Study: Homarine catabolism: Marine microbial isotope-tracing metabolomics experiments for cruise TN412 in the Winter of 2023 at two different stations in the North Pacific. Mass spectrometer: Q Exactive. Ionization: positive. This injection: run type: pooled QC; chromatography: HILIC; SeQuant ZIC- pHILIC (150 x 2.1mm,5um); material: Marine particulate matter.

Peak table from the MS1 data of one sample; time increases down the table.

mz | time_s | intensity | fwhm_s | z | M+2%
240.171 | 48 | 2.6e4 | 9 | - | -
340.268 | 49 | 9.0e4 | 72 | - | -
128.107 | 49 | 7.7e4 | 203 | - | -
211.108 | 49 | 3.3e4 | 9 | - | -
492.324 | 49 | 2.8e4 | 12 | - | -
109.076 | 49 | 2.5e4 | 40 | - | -
139.988 | 49 | 2.2e4 | 7 | - | -
112.025 | 50 | 3.4e4 | 37 | - | -
106.053 | 50 | 2.9e4 | 14 | - | -
215.164 | 50 | 2.2e4 | 13 | - | -
244.264 | 51 | 2.8e4 | 22 | - | -
708.512 | 51 | 2.8e4 | 18 | - | -
102.055 | 53 | 3.1e4 | 12 | - | -
270.038 | 54 | 6.4e4 | 78 | - | -
91.042 | 54 | 2.8e4 | 21 | - | -
127.087 | 55 | 3.0e4 | 8 | - | -
336.326 | 55 | 2.9e4 | 19 | - | -
97.085 | 55 | 2.8e4 | 21 | - | -
65.027 | 55 | 2.7e4 | 31 | - | -
343.296 | 56 | 3.9e4 | 31 | - | -
217.089 | 56 | 2.9e4 | 19 | - | -
112.421 | 57 | 5.3e4 | 11 | - | -
392.288 | 57 | 5.2e4 | 17 | - | -
112.175 | 57 | 4.2e4 | 19 | - | -
141.114 | 57 | 3.9e4 | 78 | - | -
188.027 | 57 | 3.1e4 | 15 | - | -
177.055 | 57 | 2.4e4 | 14 | - | -
302.306 | 58 | 3.1e4 | 8 | - | -
104.037 | 58 | 2.4e4 | 9 | - | -
142.123 | 59 | 3.1e4 | 8 | - | -
77.039 | 59 | 2.4e4 | 20 | - | -
160.097 | 60 | 2.9e4 | 21 | - | -
109.102 | 60 | 2.5e4 | 11 | - | -
552.811 | 60 | 2.2e4 | 7 | - | -
235.081 | 62 | 4.9e4 | 27 | - | -
228.232 | 62 | 3.9e4 | 24 | - | -
800.814 | 63 | 2.7e4 | 12 | - | -
233.112 | 63 | 2.6e4 | 10 | - | -
93.045 | 63 | 2.6e4 | 7 | - | -
136.062 | 63 | 2.3e4 | 7 | - | -
116.017 | 64 | 2.8e4 | 7 | - | -
158.165 | 64 | 2.7e4 | 27 | - | -
184.181 | 64 | 2.6e4 | 9 | - | -
110.072 | 64 | 2.6e4 | 10 | - | -
114.119 | 66 | 1.9e5 | 436 | - | -
112.200 | 66 | 3.7e4 | 54 | - | -
398.994 | 66 | 3.1e4 | 36 | - | -
117.066 | 66 | 3.1e4 | 21 | - | -
384.978 | 66 | 3.1e4 | 11 | - | -
144.928 | 67 | 9.6e4 | 20 | - | -
354.051 | 67 | 2.9e4 | 24 | - | -
106.972 | 67 | 2.2e4 | 11 | - | -
73.077 | 68 | 2.9e4 | 21 | - | -
139.988 | 69 | 2.6e4 | 5 | - | -
125.091 | 69 | 2.3e4 | 7 | - | -
215.077 | 69 | 2.2e4 | 18 | - | -
142.086 | 70 | 3.2e4 | 56 | - | -
112.421 | 71 | 6.1e4 | 9 | - | -
93.045 | 71 | 2.7e4 | 5 | - | -
230.140 | 71 | 2.6e4 | 17 | - | -
313.996 | 72 | 8.3e4 | 88 | - | -
628.195 | 72 | 3.7e4 | 7 | - | -
112.024 | 72 | 3.6e4 | 40 | - | -
284.295 | 72 | 2.6e4 | 8 | - | -
708.512 | 74 | 9.7e4 | 9 | 1 | -
680.481 | 74 | 4.4e4 | 6 | - | -
95.019 | 74 | 2.8e4 | 17 | - | -
300.199 | 75 | 6.5e4 | 9 | - | -
596.328 | 75 | 5.9e4 | 17 | - | -
554.176 | 75 | 4.0e4 | 7 | - | -
82.053 | 75 | 3.4e4 | 98 | - | -
407.151 | 75 | 2.9e4 | 14 | - | -
160.097 | 75 | 2.3e4 | 5 | - | -
89.072 | 76 | 3.7e4 | 24 | - | -
239.149 | 76 | 3.1e4 | 15 | - | -
223.064 | 76 | 3.1e4 | 11 | - | -
492.324 | 76 | 2.9e4 | 32 | - | -
484.899 | 76 | 2.8e4 | 5 | - | -
293.191 | 76 | 1.9e5 | 15 | 2 | -
315.301 | 76 | 3.5e4 | 23 | - | -
580.337 | 76 | 3.0e4 | 9 | - | -
234.185 | 76 | 2.6e4 | 5 | - | -
400.916 | 76 | 2.5e4 | 5 | - | -
65.027 | 76 | 2.3e4 | 14 | - | -
151.087 | 76 | 2.2e4 | 7 | - | -
294.206 | 77 | 3.6e4 | 18 | - | -
117.102 | 77 | 3.1e4 | 45 | - | -
73.077 | 77 | 3.1e4 | 18 | - | -
112.002 | 77 | 2.9e4 | 8 | - | -
668.350 | 77 | 2.5e4 | 10 | - | -
415.212 | 78 | 8.5e4 | 26 | - | -
442.338 | 78 | 6.9e4 | 13 | - | -
329.280 | 78 | 3.4e4 | 22 | - | -
670.365 | 79 | 3.6e4 | 27 | - | -
102.055 | 79 | 2.5e4 | 24 | - | -
294.195 | 79 | 2.4e4 | 7 | - | -
112.201 | 80 | 3.1e4 | 6 | - | -
139.018 | 80 | 2.7e4 | 10 | - | -
118.123 | 80 | 2.5e4 | 18 | - | -
409.163 | 80 | 2.4e4 | 6 | - | -
